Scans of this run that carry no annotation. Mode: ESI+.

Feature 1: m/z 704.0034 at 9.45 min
mass  I (%)
703.9968  89
702.1870  42
701.5511  18
701.1434  14
700.9627  14
700.4985  46
699.9918  100
696.5393  16
669.4595  21
470.7546  14
449.3531  15
418.9593  13
366.1347  19
365.1370  95
309.2810  27
281.2594  18
252.8890  23
189.1474  15
175.1289  15
173.1549  27
117.0887  14

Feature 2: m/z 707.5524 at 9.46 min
mass  I (%)
707.5453  100
705.9959  3
705.8339  2
705.5972  2
705.4957  5
704.9992  9
704.5717  3
704.4948  19
703.9965  15
699.5396  4
699.5323  2
699.0344  2
696.4826  3
397.3868  2
366.1358  3
365.1340  16
281.1565  2
233.1793  2
231.1953  2
173.1534  5
117.0891  2
115.1094  3

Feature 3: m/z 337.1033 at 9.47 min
mass  I (%)
337.1034  100
301.8148  7
276.7204  6

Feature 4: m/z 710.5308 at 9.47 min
mass  I (%)
710.5267  26
708.5460  41
708.4763  5
708.4252  3
708.0477  76
707.9870  3
707.5451  100
707.4733  5
707.2734  4
706.9787  6
706.4731  8
699.5296  4
699.0247  7
685.5207  4
685.0172  3
366.1422  4
365.1357  9
175.1354  3
173.1503  6
117.0877  3
115.1101  6
107.9614  3

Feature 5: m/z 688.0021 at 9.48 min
mass  I (%)
688.0003  29
686.0214  31
685.5198  67
685.0195  100
405.3188  7
385.7974  11
356.7789  12
330.2398  9
327.7596  16
298.7410  19
289.2337  21
272.1939  8
270.2152  8
269.7188  33
243.1758  8
233.1728  12
231.1946  34
175.1319  8
174.1544  8
173.1519  65
117.0891  18
115.1100  26

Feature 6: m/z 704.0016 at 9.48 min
mass  I (%)
703.9950  100
702.1835  11
701.5944  7
701.0438  13
700.9943  11
700.4911  21
699.9914  33
696.5115  5
695.4188  4
694.8870  4
685.5182  8
685.0273  6
365.1323  27
351.2726  4
283.2631  6
281.2500  4
279.1500  5
233.1731  5
231.1938  6
173.1531  11
117.0896  6
115.1094  12

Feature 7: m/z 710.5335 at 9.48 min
mass  I (%)
710.5252  40
708.9667  2
708.5481  51
708.0490  100
707.9777  3
707.5455  87
707.4771  9
706.9698  10
706.4805  4
706.4227  2
699.5368  6
699.0342  3
687.9928  2
687.4883  3
685.5245  3
366.1407  7
365.1347  9
289.2347  4
233.1724  3
173.1531  10
117.0890  6
115.1089  5

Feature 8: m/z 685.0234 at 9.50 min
mass  I (%)
685.0164  100
385.8008  8
356.7824  9
330.2351  6
328.2632  8
327.7570  11
301.2199  9
299.2410  6
298.7387  17
289.2348  12
272.1962  8
270.2170  9
269.7184  16
243.1745  7
234.1767  5
233.1716  13
231.1932  19
175.1324  7
174.1539  6
173.1521  57
117.0901  12
115.1109  27

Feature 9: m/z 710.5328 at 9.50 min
mass  I (%)
710.5256  31
708.5506  40
708.0475  76
707.9664  6
707.5452  100
707.4725  8
706.9744  13
706.4708  5
700.0364  2
699.5299  3
699.0386  4
685.0255  3
405.3185  2
366.1391  2
365.1323  9
312.7496  3
291.2139  2
175.1320  3
173.1521  4
117.0878  2
116.1134  2
115.1114  7

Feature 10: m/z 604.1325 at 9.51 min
mass  I (%)
604.1263  77
601.8771  48
600.4283  72
600.1111  72
599.7751  100
599.1246  78
598.8058  71
598.4601  89
598.1216  88
580.0035  45
477.6901  43
415.3218  60
371.2298  54
356.7789  42
301.2196  40
247.1672  43
243.1772  55
175.1310  42
173.1517  54
117.0910  85
115.1093  66
99.0368  42

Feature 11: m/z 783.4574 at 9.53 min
mass  I (%)
781.0923  10
780.8986  8
778.9836  7
757.9469  6
706.9686  6
705.0067  6
699.9911  22
699.4923  41
698.9852  79
698.6336  6
698.4833  100
698.3762  6
617.8384  7
583.8978  6
513.8375  6
366.1399  6
325.1957  6
313.2185  6
241.1035  6
200.8620  7
117.0907  6
115.1091  6

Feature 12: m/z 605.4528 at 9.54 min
mass  I (%)
605.4472  100
603.7894  31
603.5272  15
601.4406  13
600.4344  33
600.1070  38
599.7764  45
599.1174  16
598.7885  15
598.4507  39
598.1252  19
597.9570  15
505.3287  13
424.3316  11
407.2874  13
313.2645  11
298.7360  17
272.1932  16
269.7181  17
173.1516  35
117.0888  14
115.1101  16

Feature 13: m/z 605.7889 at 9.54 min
mass  I (%)
605.7803  100
604.1265  23
603.7966  30
603.4240  14
601.7576  18
600.7790  13
600.1017  16
599.7737  19
598.7863  14
598.4523  47
598.1241  28
597.9603  13
481.3998  12
359.7784  10
327.7766  10
298.7488  14
272.1950  14
233.1731  13
214.1547  15
173.1528  13
117.0901  14
115.0708  12

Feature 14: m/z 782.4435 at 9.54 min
mass  I (%)
780.5736  24
779.6001  11
775.5532  7
743.9891  8
702.4072  7
702.0647  7
699.9921  16
699.4890  49
698.9876  96
698.4853  100
697.9827  9
697.0009  10
680.3625  8
631.4788  8
587.4348  9
532.4910  7
496.3233  8
420.2990  8
401.8503  8
227.1960  7
216.9191  10
176.0576  8

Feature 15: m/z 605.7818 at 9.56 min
mass  I (%)
605.7798  100
604.1266  44
603.7951  53
603.4109  14
602.4188  14
600.4401  27
600.1111  27
599.7709  48
598.7868  23
598.4540  20
598.1182  29
395.8111  11
388.2850  13
298.7368  27
289.2323  12
270.2212  11
269.7164  16
243.1689  12
233.1716  19
231.1918  12
173.1514  14
117.0896  12

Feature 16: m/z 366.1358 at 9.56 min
mass  I (%)
366.1380  100
350.3416  12
325.2138  13
285.8230  13
284.8088  12
243.1103  11
163.0713  12
133.0790  13

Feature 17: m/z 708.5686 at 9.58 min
mass  I (%)
706.9706  41
706.4680  76
705.5200  22
704.4873  23
699.5324  19
699.0460  18
487.3370  14
474.8739  14
366.1387  28
365.1356  60
347.2770  42
289.2341  48
272.2013  23
243.1710  16
233.1703  40
232.1948  16
231.1937  52
212.1722  15
175.1332  16
173.1516  100
115.1088  42
101.0952  21

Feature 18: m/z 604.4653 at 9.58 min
mass  I (%)
602.5327  27
601.7655  41
600.7628  30
600.4440  58
600.1138  32
599.7663  76
598.7852  60
598.4564  43
598.1167  74
447.2911  27
445.3073  42
327.7570  30
285.8631  28
272.1925  43
269.7156  49
233.1733  31
232.1926  33
231.1971  31
214.1537  34
173.1504  63
157.1245  59
115.1117  100

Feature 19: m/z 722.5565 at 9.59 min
mass  I (%)
722.5504  100
720.5425  8
720.0677  7
720.0251  6
719.8064  6
714.5662  6
714.3546  5
714.0389  11
703.7166  6
698.4915  6
583.8881  5
534.4420  6
418.3606  6
385.8199  6
356.7839  6
269.7204  6
253.1353  6
226.9470  5
217.0741  5
173.1531  15
117.0886  9
101.0951  5

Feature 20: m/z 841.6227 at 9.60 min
mass  I (%)
841.6146  60
839.9023  6
839.6376  61
839.2793  7
839.1390  82
838.9409  8
838.6328  100
838.2804  6
830.6141  7
795.5504  4
737.5057  5
438.2826  4
405.3287  5
306.2380  5
289.2333  6
233.1712  7
231.1951  13
175.1291  5
173.1532  24
117.0879  13
115.1117  20
108.0846  4

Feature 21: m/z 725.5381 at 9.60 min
mass  I (%)
725.5278  82
723.5581  41
723.4916  6
723.0456  100
722.6247  8
722.5508  75
722.4368  6
722.3070  12
721.3300  6
559.5781  7
483.3292  6
371.2445  8
337.1044  11
310.3117  7
269.7114  6
233.1782  10
174.1622  10
173.1521  12
131.0705  6
117.0923  11
115.1102  16
99.0827  6

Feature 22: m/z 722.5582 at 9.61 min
mass  I (%)
722.5504  100
721.0500  4
720.8755  3
720.6348  3
720.5342  4
719.8842  5
719.6357  3
719.4117  4
715.5419  5
715.0572  4
714.5409  5
714.0942  3
714.0308  3
712.4111  3
405.3207  3
268.2532  3
233.1729  5
175.1302  5
173.1531  12
117.0893  9
115.0740  4
108.0887  3

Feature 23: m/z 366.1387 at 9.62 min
mass  I (%)
366.1360  100
324.2498  11
243.0970  14
241.9222  9
141.1139  11
107.0844  12

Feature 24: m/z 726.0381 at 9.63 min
mass  I (%)
726.0324  25
724.0573  13
723.5543  47
723.0538  100
722.5518  65
722.1976  3
715.0339  4
714.0301  4
517.0599  3
380.3200  3
365.1359  3
289.2361  3
243.1749  3
233.1793  4
231.1966  10
198.1239  3
176.1298  3
174.1572  3
173.1525  16
135.0794  3
117.0918  6
115.1105  8

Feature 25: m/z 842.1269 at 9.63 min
mass  I (%)
842.1147  52
840.1399  34
839.9191  7
839.6375  89
839.2698  5
839.1346  100
838.9716  5
838.9227  5
838.6371  84
838.5558  5
837.9457  5
438.2823  5
349.2573  5
311.2242  4
289.2309  5
233.1771  6
231.1948  11
175.1305  7
174.1584  6
173.1517  16
117.0907  11
115.1101  17

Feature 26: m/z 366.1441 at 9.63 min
mass  I (%)
243.0949  81
100.1100  100

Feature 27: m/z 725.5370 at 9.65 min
mass  I (%)
725.5292  68
723.5537  50
723.0524  100
722.5509  90
717.0174  3
715.0411  3
714.5395  3
714.0342  5
298.7389  2
289.2377  2
269.7182  4
233.1765  5
231.1942  4
175.1329  2
173.1525  10
117.0899  7
115.1110  5

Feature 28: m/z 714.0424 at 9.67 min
mass  I (%)
714.0359  100
711.9554  8
710.0215  10
531.9038  16
530.9072  9
359.7708  9
356.7782  19
349.2532  13
336.7627  8
328.7675  11
309.2357  8
299.7530  9
298.7349  11
289.2386  17
269.7194  12
233.1716  20
231.1954  33
177.0886  12
174.1551  12
173.1528  55
117.0899  21
115.1106  14

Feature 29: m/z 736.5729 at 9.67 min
mass  I (%)
736.5630  100
734.9920  7
734.5838  4
734.1949  5
734.0253  10
733.5240  26
733.0131  13
728.5815  5
728.0582  8
505.8516  5
478.7076  4
307.1018  5
289.2448  7
233.1809  4
174.1606  7
173.1505  7
159.1337  4
137.1020  5
131.0661  5
117.0899  8
115.1113  5
115.0772  4

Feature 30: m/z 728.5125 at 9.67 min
mass  I (%)
728.5110  20
726.5308  16
726.0311  64
725.5309  100
725.0286  64
724.5509  2
717.5131  3
716.5150  3
445.3081  3
231.1956  2
173.1521  7
117.0891  4
115.1096  4

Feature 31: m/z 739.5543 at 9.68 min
mass  I (%)
739.5510  49
737.5692  73
737.5109  9
737.0676  90
736.9449  8
736.6321  25
736.5654  100
735.9963  16
735.5549  15
735.4874  16
728.5333  11
698.9779  11
656.4464  8
508.4215  8
488.8439  8
417.8040  8
334.9191  7
233.1761  12
231.1930  14
225.8673  8
117.0896  11
115.1087  9

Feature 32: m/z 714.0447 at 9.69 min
mass  I (%)
714.0343  100
356.7823  13
347.2772  8
328.7623  9
328.2593  11
327.7589  19
302.2243  8
301.2150  9
299.2470  8
298.7382  12
291.2133  15
272.1873  10
269.7203  9
249.2023  8
233.1743  13
232.1983  11
231.1943  31
173.1517  41
157.1180  8
117.0897  15
115.1100  12
101.0939  9

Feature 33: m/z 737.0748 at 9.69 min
mass  I (%)
737.0677  100
735.4993  22
735.0333  6
734.5217  13
734.0141  23
733.5150  20
733.0164  6
732.4339  4
728.5602  5
728.0559  6
714.5673  4
628.7533  4
471.9583  4
337.2808  4
327.7750  4
310.2102  4
231.1897  5
216.1670  4
175.1329  6
173.1516  14
117.0893  7
115.1099  7

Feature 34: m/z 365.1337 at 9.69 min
mass  I (%)
365.1335  100
243.0976  5
233.0755  2
163.0737  6
158.9641  3

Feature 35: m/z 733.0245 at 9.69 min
mass  I (%)
733.0144  100
731.2614  8
730.0069  14
729.5191  33
729.0118  48
667.1251  8
652.8241  8
602.4330  9
597.4027  8
577.3728  8
520.7197  8
429.8864  8
323.2089  8
309.2061  8
291.2328  8
283.2664  11
251.1653  8
231.1888  12
175.1316  9
173.1534  25
117.0905  14
115.1084  20

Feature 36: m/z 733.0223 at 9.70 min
mass  I (%)
733.0148  100
730.6025  15
730.5488  10
730.0140  22
729.5062  29
729.0099  71
728.5150  23
728.4670  7
728.0529  12
726.5015  6
714.5342  10
649.9835  7
289.1808  6
280.1843  8
251.1594  6
231.1916  11
205.0940  6
173.1511  21
117.0890  11
116.1097  6
116.0819  6
115.1094  27

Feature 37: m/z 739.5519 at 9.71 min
mass  I (%)
739.5469  36
738.0081  4
737.9399  3
737.5717  51
737.4955  4
737.0680  71
736.9909  7
736.5674  100
736.5001  9
736.4384  3
735.9932  7
735.5093  4
735.4777  3
728.5386  3
714.0406  2
686.4805  3
313.2546  2
175.1320  5
173.1526  10
117.0891  7
115.1107  6
108.0868  3

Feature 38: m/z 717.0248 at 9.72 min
mass  I (%)
717.0166  22
715.0406  40
714.5411  85
714.0389  100
356.7826  9
330.7380  10
330.2412  12
327.7599  12
301.2155  11
299.2409  8
298.7386  19
291.2150  8
289.2361  14
269.7175  19
243.1765  9
233.1732  22
232.1975  11
231.1942  34
175.1310  11
173.1527  67
117.0898  19
115.1109  28

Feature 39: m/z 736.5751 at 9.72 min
mass  I (%)
736.5680  100
735.0275  4
734.5228  13
734.0170  12
733.5152  26
733.3393  3
733.0156  16
728.0502  3
724.5059  4
720.0801  3
714.0906  2
603.9626  2
431.9302  2
405.3151  2
309.2048  3
286.0184  2
231.1935  4
173.1514  10
157.1207  4
155.0508  2
117.0916  7
115.1104  10

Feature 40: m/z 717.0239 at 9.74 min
mass  I (%)
717.0177  31
715.0382  46
714.5410  79
714.0359  100
414.8210  11
356.7783  14
327.7556  16
301.2196  7
299.2416  6
298.7393  16
289.2362  16
270.2177  7
269.7184  15
243.1735  7
233.1731  16
232.1998  6
231.1935  26
175.1305  19
174.1565  9
173.1531  75
117.0899  26
115.1106  30

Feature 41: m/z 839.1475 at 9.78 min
mass  I (%)
839.1381  100
836.9328  2
836.6234  2
831.1260  2
830.6272  3
830.1129  2
704.1627  2
446.3445  2
429.2838  2
387.2622  2
349.2558  2
348.2736  2
289.2348  3
241.1962  2
233.1719  5
231.1936  6
175.1315  5
174.1566  2
173.1544  11
117.0894  8
116.1173  3
115.1098  10

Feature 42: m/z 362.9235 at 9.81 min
mass  I (%)
243.0959  35
226.9485  75
192.9339  37
165.0883  42
164.0719  30
163.0740  100
158.9657  72
147.1164  35
105.0305  65

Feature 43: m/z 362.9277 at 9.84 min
mass  I (%)
308.8983  33
297.1596  53
286.2869  44
192.9393  42
164.0768  58
163.0775  98
158.9627  64
107.9659  49
106.0327  53
105.0329  100

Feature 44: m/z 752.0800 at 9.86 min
mass  I (%)
752.0742  100
750.5526  20
750.0573  19
750.0156  20
749.5551  20
731.2408  17
707.9880  17
684.8196  17
587.8013  20
529.7741  20
515.8908  20
447.9129  21
330.2421  17
311.2235  17
308.2388  20
291.2085  17
233.1810  18
232.1888  21
188.0988  20
158.9693  18
117.0858  33
115.1089  18

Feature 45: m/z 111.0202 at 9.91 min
mass  I (%)
109.1000  33
109.0188  49
102.9509  24
101.0103  58
100.0407  27
100.0114  100
98.9611  89
92.0053  51
91.0089  55

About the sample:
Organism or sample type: Homo sapiens
Instrument: maXis
Material: skin swab
Study: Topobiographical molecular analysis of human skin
